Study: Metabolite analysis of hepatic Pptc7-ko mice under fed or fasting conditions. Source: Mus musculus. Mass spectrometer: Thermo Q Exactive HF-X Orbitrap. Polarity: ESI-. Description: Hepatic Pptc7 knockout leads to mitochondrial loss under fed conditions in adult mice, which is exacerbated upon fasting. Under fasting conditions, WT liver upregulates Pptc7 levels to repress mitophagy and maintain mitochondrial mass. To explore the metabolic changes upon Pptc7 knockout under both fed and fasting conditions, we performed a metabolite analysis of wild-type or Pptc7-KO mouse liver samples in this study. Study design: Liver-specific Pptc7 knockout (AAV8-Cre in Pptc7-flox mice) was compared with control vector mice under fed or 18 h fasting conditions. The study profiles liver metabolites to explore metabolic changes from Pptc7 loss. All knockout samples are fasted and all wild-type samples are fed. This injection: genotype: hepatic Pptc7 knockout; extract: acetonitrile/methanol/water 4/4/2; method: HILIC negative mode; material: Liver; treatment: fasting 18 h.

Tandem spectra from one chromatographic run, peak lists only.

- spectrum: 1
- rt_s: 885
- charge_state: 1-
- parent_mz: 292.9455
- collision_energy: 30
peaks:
(274.881 100),
(232.924 19)

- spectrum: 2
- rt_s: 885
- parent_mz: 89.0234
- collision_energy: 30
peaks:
(89.023 100),
(71.013 3),
(87.008 2),
(50.663 1),
(67.802 1),
(54.665 1)

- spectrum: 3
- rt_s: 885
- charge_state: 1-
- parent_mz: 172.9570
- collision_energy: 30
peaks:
(154.947 100),
(172.957 13)

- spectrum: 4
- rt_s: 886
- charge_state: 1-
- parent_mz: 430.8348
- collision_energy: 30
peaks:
(412.825 100)

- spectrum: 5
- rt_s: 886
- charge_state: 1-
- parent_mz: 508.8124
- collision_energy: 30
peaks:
(508.813 100),
(490.802 40),
(412.825 5)

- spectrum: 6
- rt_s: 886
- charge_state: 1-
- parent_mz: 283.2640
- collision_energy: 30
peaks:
(283.264 100),
(201.025 1)

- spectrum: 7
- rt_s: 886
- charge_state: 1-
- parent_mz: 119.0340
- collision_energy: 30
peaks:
(74.827 100),
(107.283 94),
(67.538 94),
(58.611 93),
(94.029 92),
(89.389 89),
(57.211 82),
(72.908 82),
(71.110 79)

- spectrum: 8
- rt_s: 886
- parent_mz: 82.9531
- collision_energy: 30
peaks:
(82.953 100),
(66.958 3)

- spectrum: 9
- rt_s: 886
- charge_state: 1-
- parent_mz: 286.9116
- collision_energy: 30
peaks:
(232.924 100)

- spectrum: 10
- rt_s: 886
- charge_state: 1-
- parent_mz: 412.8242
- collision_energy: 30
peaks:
(412.825 100),
(82.953 3),
(370.868 1)

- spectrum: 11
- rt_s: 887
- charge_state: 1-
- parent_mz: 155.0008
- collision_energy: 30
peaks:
(59.013 100),
(136.936 3)

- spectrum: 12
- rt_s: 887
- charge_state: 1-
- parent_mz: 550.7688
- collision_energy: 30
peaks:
(550.769 100),
(532.759 57),
(274.880 9),
(508.813 2),
(82.953 2),
(264.035 1),
(270.970 1),
(460.173 1),
(141.015 1),
(234.980 1)
